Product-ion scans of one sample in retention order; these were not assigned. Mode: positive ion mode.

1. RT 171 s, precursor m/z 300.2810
strong (>30%): 300.2796
medium (5-30%): 123.1476 140.1453 141.1236 141.1448 182.0961 199.1474 215.0137 217.0379 236.1778 241.0906 257.1656 264.7367 268.0760 275.2598 284.1427 291.7663 298.3495

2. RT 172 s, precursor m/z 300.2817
strong (>30%): 300.2789
medium (5-30%): 105.0841 140.1460 144.9915 147.0236 165.0806 167.0837 182.0939 210.0665 216.0682 217.0339 221.0849 232.0756 235.1631 241.1080 244.2153 263.7310 298.2013

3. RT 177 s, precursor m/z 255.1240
strong (>30%): 255.1204
medium (5-30%): 124.9944 134.9834 139.1048 141.0220 158.0588 171.0407 175.0436 177.0479 180.0476 184.0864 187.1667 190.0941 193.0250 201.9378 204.0702 214.1044 223.0695

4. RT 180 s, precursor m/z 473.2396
strong (>30%): 241.1051 255.1211
medium (5-30%): 210.1106 213.0779 235.9949 242.1044 256.1233 257.1260 322.9490 401.7967
weak (<5%): 98.9578 124.9456 127.0346 157.1695 243.1031 245.0691 399.0011 470.3596

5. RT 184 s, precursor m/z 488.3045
strong (>30%): 255.1201 488.2996
medium (5-30%): 175.1461 197.1163 382.8711 413.2634 414.2742 470.2830
weak (<5%): 133.0410 192.9583 268.0955 310.1273 317.1694 327.6971 407.2393 413.1889 462.4926 481.0804

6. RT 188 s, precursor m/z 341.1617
strong (>30%): 341.1569
medium (5-30%): 71.0815 189.1540 225.2684 227.1002 237.1119 241.1007 241.2408 246.1509 259.2091 289.2654 305.1810 321.1660 324.2155 329.2086 339.1332 339.1702

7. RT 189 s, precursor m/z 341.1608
strong (>30%): 341.1583
medium (5-30%): 180.1061 204.0586 213.0803 227.0192 227.0977 237.1102 240.2353 256.1034 259.1193 264.1314 266.1666 270.0903 274.9527 285.0966 318.0704 339.1954 339.2467

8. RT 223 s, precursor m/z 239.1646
strong (>30%): 239.1631
medium (5-30%): 106.8601 119.0824 140.1438 155.0527 159.9556 164.0388 176.8170 177.0367 180.0657 180.9819 192.9083 193.9761 195.9358 217.9738 221.2209 235.0592
weak (<5%): 122.1028

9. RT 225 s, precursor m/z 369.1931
strong (>30%): 105.0737 151.0886 209.0985 213.0830 229.0085 241.1053 251.1271 268.1377 309.1500 326.9085 367.2060
medium (5-30%): 151.0690 163.0312 180.1968 279.2062 302.1668 322.7548 354.1500

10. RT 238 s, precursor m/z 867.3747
strong (>30%): 453.1669
medium (5-30%): 226.9801 265.8517 304.8992 309.2131 346.2471 360.8746 392.8499 452.1336 455.1617 456.1670 471.2175 528.8113 594.3735 597.1425 650.9839 678.0348 838.9529

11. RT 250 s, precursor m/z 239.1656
strong (>30%): 239.1619
medium (5-30%): 237.1448
weak (<5%): 57.9000 61.0182 66.0023 101.9513 108.9065 111.0416 115.8598 121.9488 135.0939 145.0156 174.0045 186.1763 204.7695 204.9832 209.1040 236.1467

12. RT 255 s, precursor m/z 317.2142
strong (>30%): 239.1608
medium (5-30%): 56.0807 100.0733 101.0059 119.8397 128.0658 128.1266 131.0833 133.0962 141.0858 147.1179 151.1206 155.9465 158.0662 167.0814 173.0768 208.1185 240.1651

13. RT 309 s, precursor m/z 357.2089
strong (>30%): 91.0590 118.0555 147.9302 150.0461 152.0537 159.1164 166.0692 168.9156 179.0847 180.0876 181.0952 184.1079 195.0570 241.0908 264.7595 284.1802 288.9339 313.1793

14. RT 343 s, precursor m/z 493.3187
strong (>30%): 169.0856 171.0612 199.0993 206.0532 211.1032 243.1123 246.1004 252.1251 270.9770 311.1335 315.1342 317.2186 318.2048 361.8616 400.8501 426.3133 463.6869 491.2891

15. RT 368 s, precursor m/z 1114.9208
strong (>30%): 565.9510 567.9492 568.9570 569.9486 571.9451
medium (5-30%): 308.0596 494.0038 495.9965 497.9963 529.9695 531.9699 532.9722 533.9760 534.9771 566.9547 570.9542 573.9518 574.9471

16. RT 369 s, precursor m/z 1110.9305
strong (>30%): 565.9529 567.9494 569.9481
medium (5-30%): 494.0018 495.9984 529.9791 531.9719 532.9709 533.9637 566.9551 568.9495 570.9515 571.9420
weak (<5%): 497.9949 530.9692

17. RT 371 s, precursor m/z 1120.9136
strong (>30%): 535.9630 567.9449 569.9469 570.9401 571.9422 573.9467
medium (5-30%): 308.0659 440.0425 493.9984 495.9977 498.9956 531.9724 532.9720 533.9674 568.9383 568.9639 572.9405 575.9398

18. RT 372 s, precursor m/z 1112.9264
strong (>30%): 531.9705 565.9539 567.9508 569.9462
medium (5-30%): 112.0197 494.0021 494.9924 495.9979 497.9939 529.9770 530.9833 532.9772 533.9698 566.9629 568.9551 570.9532 571.9425 573.9401

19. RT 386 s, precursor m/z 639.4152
strong (>30%): 639.4084
medium (5-30%): 553.2968
weak (<5%): 160.0796 226.9503 238.9421 273.1282 299.1311 318.2132 349.1920 356.9356 357.2591 365.3013 409.2752 434.4861 547.7156 554.3027 590.8773 630.4780

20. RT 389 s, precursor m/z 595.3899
strong (>30%): 595.3823
medium (5-30%): 259.1095 509.2701 510.2987
weak (<5%): 111.0431 155.0602 169.0782 185.1298 204.0100 237.1113 283.2712 320.1613 376.4028 383.2058 403.2846 536.3479 591.9207 593.3063

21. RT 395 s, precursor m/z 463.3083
strong (>30%): 463.3022
medium (5-30%): 95.1190 119.0718 123.1233 142.0687 155.0753 189.0718 199.0923 201.0985 219.0958 240.0442 258.9977 291.1673 306.0194 375.2573 377.1907 405.8951 425.2012

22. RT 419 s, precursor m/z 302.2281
strong (>30%): 302.2246
medium (5-30%): 98.1062 102.0895 111.1189 125.0612 142.1232 147.1156 160.1223 182.0909 183.0294 199.1673 201.0395 213.1677 215.1190 218.1449 235.1759 277.2216 293.1100

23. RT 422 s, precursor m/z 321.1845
strong (>30%): 166.9629 225.9348 247.2071 272.2466 290.6919 298.9236 302.9423 303.2576 313.2049 315.1274 319.1551 319.2133 319.2255

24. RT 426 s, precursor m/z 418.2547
strong (>30%): 92.0881 159.0732 188.1503 199.1357 240.9078 273.7489 321.2473 333.6934 338.2460 350.8762 355.2740 360.0276 365.7029 377.3064 379.3619 383.1937 390.7260 392.3800

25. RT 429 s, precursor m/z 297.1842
strong (>30%): 63.9457 97.0619 111.1130 120.0988 135.1449 141.0902 142.0839 152.1472 155.0651 165.1240 178.9512 186.1629 220.0297 221.0852 232.8614 245.2240 264.2314 295.0786

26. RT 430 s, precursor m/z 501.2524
strong (>30%): 133.0982 217.1997 321.1815 381.1987 413.2316 441.2246
medium (5-30%): 121.0955 135.0432 175.1538 215.1360 235.2060 270.1161 273.0186 322.1816 353.2205 382.2105 414.2272 442.2267

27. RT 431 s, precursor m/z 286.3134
strong (>30%): 109.1040 111.1193 112.1244 140.1133 163.1200 182.1308 211.1004 236.1621 240.7659 268.0105 268.2646 284.1696 284.2937 284.3297

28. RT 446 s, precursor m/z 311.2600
strong (>30%): 89.0540 108.0299 108.1085 109.1061 119.0173 140.0685 147.1056 182.1227 193.1434 199.0292 222.8610 223.0512 246.1162 259.2408 268.2908 308.2478 309.2029

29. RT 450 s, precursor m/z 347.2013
strong (>30%): 156.8148 170.0449 171.9838 175.1538 188.9320 213.1817 230.1603 263.8627 269.0084 285.2744 289.2108 290.7697 291.2417 304.2216 306.1791 326.7644 344.1798 345.2394

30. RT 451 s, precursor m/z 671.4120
strong (>30%): 347.1945 348.1980 671.4019
medium (5-30%): 146.0069 194.1044 203.1127 236.1530 285.1232 289.1837 303.2297 325.2068 349.2270 367.1433 368.9875 371.1616 401.2328 654.3748 669.4174

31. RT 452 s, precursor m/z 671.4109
strong (>30%): 347.1975 348.2015 671.4076
medium (5-30%): 95.0862 110.9708 135.1154 147.0265 175.1123 367.1823 369.2424 371.1475 392.3260 495.6519 537.5488 571.4801 645.5487 647.0514 647.4514

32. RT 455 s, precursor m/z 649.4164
strong (>30%): 347.1960
medium (5-30%): 141.1730 161.1283 240.9327 242.9666 280.0314 282.2906 323.1864 326.2070 330.3900 341.1747 345.0554 348.1986 348.2904 349.1823 385.2069 590.4059 647.3987

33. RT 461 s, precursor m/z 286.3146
strong (>30%): 286.3106
medium (5-30%): 97.0995 111.8909 123.1169 131.0911 140.9560 150.0559 162.8258 177.1751 189.0968 222.1314 223.0845 252.1955 267.1518 268.3079 273.1247 284.2894 284.3342

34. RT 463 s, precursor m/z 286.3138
strong (>30%): 286.3104
medium (5-30%): 128.0457 134.1132 140.9395 144.0612 145.1005 169.0581 171.0278 173.1007 175.1438 189.1050 241.0849 261.0585 268.1678 268.3070 269.3130 283.0946 284.2971

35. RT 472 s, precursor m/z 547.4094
strong (>30%): 293.1764 311.1885
medium (5-30%): 149.1376 294.1801 294.2344 295.1845 312.1917 329.1996 330.2014 398.1195 545.3625 547.4077
weak (<5%): 100.1149 297.1605 332.2153 352.1859 372.1247 431.2542

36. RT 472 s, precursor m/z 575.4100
strong (>30%): 299.1948 575.4031
medium (5-30%): 277.2003 279.2006 295.2203 299.2392 300.1986 323.1901 551.4285 573.3724
weak (<5%): 184.8183 301.2031 485.3109 486.4016

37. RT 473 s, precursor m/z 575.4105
strong (>30%): 299.1956 575.4023
medium (5-30%): 300.1975 323.1932
weak (<5%): 277.2004 573.3767

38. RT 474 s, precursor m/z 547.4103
strong (>30%): 293.1773 311.1880
medium (5-30%): 294.1839 297.1696 312.1903 329.1996 547.4047
weak (<5%): 313.1927 363.2642 545.3324

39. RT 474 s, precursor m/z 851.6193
strong (>30%): 299.1961 300.2004 851.6115
medium (5-30%): 301.2042 341.1776 575.3920

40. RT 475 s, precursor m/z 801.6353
strong (>30%): 293.1782 311.1902 547.4041 548.4069
medium (5-30%): 294.1827 311.1383 312.1944 313.1869 329.2031 549.4319
weak (<5%): 98.0018 263.2175 282.7198 547.5897 549.4050

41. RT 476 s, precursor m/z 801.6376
strong (>30%): 293.1786 311.1891 547.4054 548.4051
medium (5-30%): 226.2073 269.8614 292.0305 294.1839 295.1918 312.1929 329.1276 329.2007 330.2082 470.2720 549.4034 551.4175 672.3981 717.6937

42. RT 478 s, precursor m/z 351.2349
strong (>30%): 349.2134 349.2636
medium (5-30%): 110.9765 120.1379 133.0360 152.0782 177.1248 181.0604 185.0145 185.0480 185.1403 215.0802 254.9547 311.1613 312.1626 326.0699 327.1619 339.8766

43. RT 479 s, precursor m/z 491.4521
strong (>30%): 109.1059 159.0681 163.1579 168.0805 241.1208 246.1283 253.9166 270.3153 368.1883 403.3559 420.1794 435.2801 488.2554 489.2762 489.3210 489.5800 489.7823 491.4533

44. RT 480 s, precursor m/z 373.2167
strong (>30%): 91.9276 97.0108 139.0384 143.0732 151.0515 156.1348 207.0797 208.1522 209.1325 240.2099 243.0374 266.1300 293.1700 324.1391 342.2242 370.2966 371.2863 371.3109

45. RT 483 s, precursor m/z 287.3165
strong (>30%): 139.1074 153.0772 153.1339 175.0703 185.0493 243.2376 244.2337 245.2451 260.2487 264.7051 268.2944 284.3319 285.1749 287.3147

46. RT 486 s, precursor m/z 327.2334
strong (>30%): 325.2712
medium (5-30%): 94.9307 107.9678 129.0742 136.1207 156.1799 180.8572 189.1646 200.1707 201.1377 205.1287 222.2137 229.1650 235.1142 270.2466 279.0464 281.1381 325.1634

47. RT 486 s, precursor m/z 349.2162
strong (>30%): 76.0707 149.0916 327.1768 328.1833 347.1934 347.2622
medium (5-30%): 132.9995 141.0075 175.8868 178.9991 229.1288 275.3221 296.9893 303.0910 305.1144 311.1301 317.2045 333.2855

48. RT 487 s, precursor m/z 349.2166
strong (>30%): 349.2129
weak (<5%): 115.0772 139.0740 159.1136 171.7882 172.1144 269.2404 270.2177 272.7098 290.0984 293.1742 303.9650 307.1377 315.7531 326.7357 327.1630 338.7738 340.3471

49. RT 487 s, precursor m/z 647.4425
strong (>30%): 343.1928
medium (5-30%): 252.0685 269.3024 291.8297 317.1799 327.2100 344.0507 344.1993 345.2036 349.2133 361.2047 362.2065 363.1844 638.0645
weak (<5%): 201.2225 299.1989 645.4809 647.4522

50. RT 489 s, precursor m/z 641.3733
strong (>30%): 641.3715
medium (5-30%): 191.0281 211.0226 216.0743 237.2372 249.1858 290.7600 299.2017 300.1949 333.2560 337.2394 357.1905 423.1149 471.1573 493.5350 515.3696 638.4019 639.3828

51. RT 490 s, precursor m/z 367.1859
strong (>30%): 327.2310
medium (5-30%): 107.0827 149.0944 161.1311 242.9268 259.2478 260.2453 284.2877 296.2291 298.7658 299.1908 300.1875 300.2079 312.1844 328.2354 345.2418 346.2452 359.7418

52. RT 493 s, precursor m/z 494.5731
strong (>30%): 157.1217 165.0552 188.0906 221.1147 226.9412 237.2126 256.1294 347.2589 350.2248 355.7025 355.9540 367.1360 373.1705 420.0337 473.4105 475.2874 482.5390 488.5910

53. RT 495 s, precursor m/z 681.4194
strong (>30%): 681.4119
medium (5-30%): 169.1041 177.1613 227.1448 228.1177 285.1937 303.1672 325.2766 333.2430 336.1923 362.9225 374.2088 376.3215 403.1965 467.3060 526.3560 530.2992 666.7736

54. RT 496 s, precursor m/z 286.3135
strong (>30%): 286.3110
medium (5-30%): 98.0134 143.0903 145.1043 161.1512 186.2229 215.1859 220.0270 222.8939 243.2027 266.1179 284.2923 284.3359

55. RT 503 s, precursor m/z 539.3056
strong (>30%): 111.0459 147.1200 157.0591 201.0474 214.1679 246.0817 289.1125 305.1074 320.2352 343.1798 343.2204 380.6541 417.2615 476.3069 481.7299 500.9365 536.6052 536.7764

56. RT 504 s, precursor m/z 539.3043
strong (>30%): 539.2964
medium (5-30%): 173.0662 205.1688 215.1099 217.0436 226.9381 233.1897 237.1053 242.1454 315.2901 359.2206 371.1586 387.2522 428.1897 496.8253 516.3417 523.4474 537.2797

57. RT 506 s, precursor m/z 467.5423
strong (>30%): 109.0937 141.1235 188.0224 239.1507 249.0695 285.1806 340.1646 342.2407 351.2012 353.2518 361.2339 385.1604 397.2725 411.3664 430.7716 464.3009

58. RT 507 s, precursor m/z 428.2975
strong (>30%): 428.2924
medium (5-30%): 165.0934 179.1750 208.9460 217.1638 226.9498 275.1341 321.0979 338.0708 351.3988 352.1379 355.3045 355.3795 382.3337 385.1772 409.9989 426.1452 426.2881

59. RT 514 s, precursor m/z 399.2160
strong (>30%): 399.2126
medium (5-30%): 156.1328 157.1041 161.0980 188.1424 243.0671
weak (<5%): 137.0838 171.1914 179.1298 190.0362 211.1526 253.1091 287.8587 299.1852 343.1948 351.2235 378.0225 379.0021

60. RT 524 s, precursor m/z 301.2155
strong (>30%): 258.2514 301.2119
medium (5-30%): 69.9551 96.0922 110.1064 113.1363 182.0966 187.1638 202.8776 220.2160 239.2402 240.2354 243.1407 253.1537 257.2456 259.2516 275.2603 276.2575

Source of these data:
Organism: Cyanobacteria
Instrument: maXis
Sample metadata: method: maXis instrument
Dataset: Cyanobacterial collection Plate31
